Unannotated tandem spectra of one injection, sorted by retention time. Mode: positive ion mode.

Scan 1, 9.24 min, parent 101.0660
101.0683 : 100%
101.1677 : 4%
101.2751 : 1%
101.3150 : 3%

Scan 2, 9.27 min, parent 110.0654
99.5122 : 100%
108.5192 : 93%

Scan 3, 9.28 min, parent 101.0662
100.0736 : 4%
101.0700 : 100%
101.0900 : 15%

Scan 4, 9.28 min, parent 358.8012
94.0733 : 48%
190.9010 : 100%
191.1897 : 16%
208.9162 : 73%
209.9120 : 32%
290.9641 : 46%
310.9521 : 9%
330.8085 : 28%
342.2289 : 17%
353.7766 : 9%
357.2303 : 42%

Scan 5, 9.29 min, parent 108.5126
81.0415 : 100%

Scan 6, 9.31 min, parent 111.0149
78.9954 : 100%

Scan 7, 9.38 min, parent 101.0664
100.0389 : 11%
100.0576 : 11%
101.0693 : 100%

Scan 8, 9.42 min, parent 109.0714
108.0807 : 19%
109.0753 : 100%

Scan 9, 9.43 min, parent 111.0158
110.0780 : 21%
111.0633 : 100%
111.0899 : 100%

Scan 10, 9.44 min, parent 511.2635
142.9373 : 100%
144.9480 : 9%
145.0631 : 5%
160.9478 : 14%
162.9441 : 7%
175.0493 : 5%
185.0649 : 7%
200.0700 : 6%
210.1122 : 8%
236.8264 : 6%
262.8665 : 8%
285.8759 : 5%
309.0253 : 6%
353.1281 : 6%
384.1482 : 6%
463.7926 : 3%
469.3833 : 17%
491.1730 : 4%
491.8113 : 2%
508.3940 : 6%
509.4419 : 5%

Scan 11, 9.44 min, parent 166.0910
124.0868 : 100%

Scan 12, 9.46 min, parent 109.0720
109.0453 : 14%
109.0736 : 100%
109.1300 : 5%

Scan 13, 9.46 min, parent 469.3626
131.1026 : 44%
190.0811 : 86%
231.0144 : 23%
282.8258 : 74%
287.2099 : 68%
302.8174 : 100%
445.3277 : 23%
449.1056 : 53%
467.3786 : 61%

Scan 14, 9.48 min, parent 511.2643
133.9683 : 4%
142.9381 : 100%
144.0214 : 3%
144.9372 : 4%
160.9505 : 13%
255.1616 : 4%
281.1757 : 3%
284.9093 : 3%
285.0873 : 3%
315.0094 : 4%
469.3800 : 11%
470.3709 : 3%
488.9730 : 3%
489.8018 : 3%
490.8051 : 5%

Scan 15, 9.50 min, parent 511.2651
142.9371 : 100%
144.9392 : 4%
160.9515 : 13%
469.3716 : 3%

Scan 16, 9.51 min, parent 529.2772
142.9365 : 97%
144.9349 : 17%
160.9136 : 9%
160.9553 : 17%
226.9433 : 11%
228.1459 : 14%
282.2421 : 5%
298.2719 : 7%
360.9820 : 10%
362.9363 : 11%
365.2443 : 9%
422.7906 : 11%
481.2534 : 9%
511.0492 : 12%
511.2848 : 100%
511.3480 : 15%
512.0084 : 3%
512.2841 : 61%
519.9208 : 8%

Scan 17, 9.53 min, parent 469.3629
89.0588 : 100%
151.1476 : 39%
161.9961 : 64%
183.2130 : 31%
198.0699 : 33%
281.1444 : 77%
284.8110 : 75%
287.1698 : 79%
292.1129 : 82%
309.9297 : 22%
357.0709 : 83%
376.8989 : 64%
413.7400 : 22%
425.1478 : 47%
466.9906 : 100%
467.4456 : 78%

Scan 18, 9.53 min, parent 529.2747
142.9379 : 100%
143.9414 : 8%
158.9124 : 6%
160.9485 : 8%
208.9251 : 11%
225.2173 : 5%
253.2650 : 7%
271.9912 : 2%
407.0461 : 7%
412.9260 : 3%
503.7883 : 7%
508.1025 : 5%
511.2816 : 44%
511.3336 : 7%
511.5342 : 6%
511.6030 : 6%
512.2844 : 41%
512.6970 : 2%
513.2801 : 6%
513.4858 : 9%
514.2825 : 3%
522.8181 : 6%
527.0011 : 8%

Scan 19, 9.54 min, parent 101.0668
100.0741 : 15%
101.0707 : 100%
101.1527 : 4%

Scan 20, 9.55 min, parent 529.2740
127.1497 : 8%
142.9373 : 100%
143.1825 : 3%
144.9337 : 20%
158.9142 : 13%
160.9471 : 5%
162.9489 : 6%
183.1000 : 6%
190.9017 : 21%
245.1199 : 8%
258.1188 : 6%
289.0866 : 2%
305.2470 : 10%
308.2521 : 6%
426.9392 : 4%
511.2799 : 64%
512.2817 : 15%
513.3248 : 7%
513.7087 : 4%
516.3541 : 2%
526.0262 : 5%
526.2619 : 8%
527.2595 : 9%

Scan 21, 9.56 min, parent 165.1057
124.0874 : 100%
141.0860 : 5%

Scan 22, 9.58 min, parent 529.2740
142.9358 : 100%
144.9264 : 6%
158.9139 : 7%
160.9445 : 4%
191.8994 : 5%
320.2183 : 6%
377.1201 : 4%
487.3746 : 4%
511.2819 : 41%
512.2869 : 8%
512.4086 : 4%
513.2850 : 7%
513.3790 : 3%
527.2127 : 2%
527.4622 : 2%

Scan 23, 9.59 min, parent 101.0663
100.0724 : 16%
101.0695 : 100%
101.1020 : 15%

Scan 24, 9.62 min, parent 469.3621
104.9672 : 100%
107.9643 : 55%
162.9080 : 48%
173.1544 : 59%
175.0340 : 42%
243.9877 : 33%
258.8931 : 62%
287.1761 : 68%
288.1778 : 42%
297.8174 : 29%
299.1261 : 42%
307.2857 : 47%
319.1377 : 45%

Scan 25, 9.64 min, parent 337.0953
167.9255 : 80%
190.9044 : 90%
295.1672 : 71%
319.1528 : 62%
319.2777 : 71%
321.1964 : 47%
335.2147 : 98%
335.2899 : 100%

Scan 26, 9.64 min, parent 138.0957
80.9436 : 100%
121.0116 : 26%

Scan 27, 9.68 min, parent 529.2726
103.0782 : 22%
142.9374 : 53%
143.9351 : 19%
162.1172 : 22%
177.0733 : 18%
190.8930 : 13%
191.8968 : 12%
195.0720 : 20%
210.9158 : 22%
227.1272 : 12%
235.9663 : 18%
296.0312 : 12%
305.1539 : 12%
340.7959 : 12%
359.8495 : 16%
361.1190 : 13%
368.9077 : 10%
380.0052 : 4%
428.2542 : 14%
510.9717 : 15%
511.2830 : 100%
512.2224 : 17%
512.2935 : 22%
512.4639 : 10%
513.2989 : 12%
526.3831 : 16%
527.2613 : 14%
527.3864 : 18%
527.4221 : 23%

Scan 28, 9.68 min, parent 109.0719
99.5104 : 100%

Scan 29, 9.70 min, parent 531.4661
80.9476 : 14%
115.9678 : 10%
142.9385 : 100%
144.9319 : 11%
160.9457 : 7%
178.9561 : 10%
225.0177 : 8%
235.2372 : 18%
245.1423 : 8%
257.1235 : 10%
259.2124 : 9%
296.8631 : 7%
344.8367 : 8%
470.2960 : 6%
471.0383 : 4%
511.2801 : 32%
512.2921 : 13%
514.3060 : 8%
524.6426 : 6%
525.3994 : 2%
529.2822 : 13%
529.3546 : 10%
529.4596 : 7%

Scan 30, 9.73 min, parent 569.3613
117.0917 : 22%
118.0919 : 18%
142.9387 : 14%
157.1198 : 16%
164.9185 : 100%
182.9299 : 17%
200.8937 : 15%
202.8935 : 33%
264.2693 : 11%
267.1828 : 17%
282.8361 : 14%
325.2642 : 20%
357.1582 : 13%
376.9276 : 16%
395.7713 : 13%
396.4137 : 12%
429.2827 : 16%
435.8720 : 11%
457.2562 : 18%
458.2565 : 21%
475.2766 : 16%
479.2613 : 7%
485.8171 : 13%
487.3167 : 16%
504.9545 : 9%
511.2819 : 20%
525.0990 : 14%
566.5759 : 25%
567.2099 : 7%
567.3871 : 8%

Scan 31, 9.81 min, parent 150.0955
149.0798 : 14%
150.0723 : 19%
150.1024 : 100%

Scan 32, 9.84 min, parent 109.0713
108.0538 : 19%
109.0757 : 100%

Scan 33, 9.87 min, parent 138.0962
97.0712 : 100%

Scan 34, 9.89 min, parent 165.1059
124.0840 : 100%
125.0820 : 66%
134.9860 : 12%
148.0881 : 80%
149.0892 : 13%
149.1192 : 30%

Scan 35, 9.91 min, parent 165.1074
83.0586 : 48%
124.0815 : 100%

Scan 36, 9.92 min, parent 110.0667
109.0744 : 84%
110.0694 : 100%
110.1872 : 6%

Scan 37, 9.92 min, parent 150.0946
133.0718 : 100%

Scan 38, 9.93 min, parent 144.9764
103.9535 : 22%
113.0624 : 5%
121.9646 : 100%
121.9988 : 5%
122.0428 : 3%
123.9609 : 3%
131.9595 : 6%

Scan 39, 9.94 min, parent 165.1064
124.0837 : 92%
125.0803 : 30%
125.1031 : 31%
127.1241 : 7%
147.0855 : 36%
148.0874 : 100%

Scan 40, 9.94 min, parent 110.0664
93.0413 : 4%
99.5093 : 7%
110.0696 : 100%

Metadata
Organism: Homo sapiens
MS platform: maXis
Sample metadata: extract: ethanol-water 1:1; method: C18 reverse phase, ESI positive, maXis; clinical group: healthy; material: facial skin swab
Project: Shiseido skin samples
Keywords: skin, beauty products
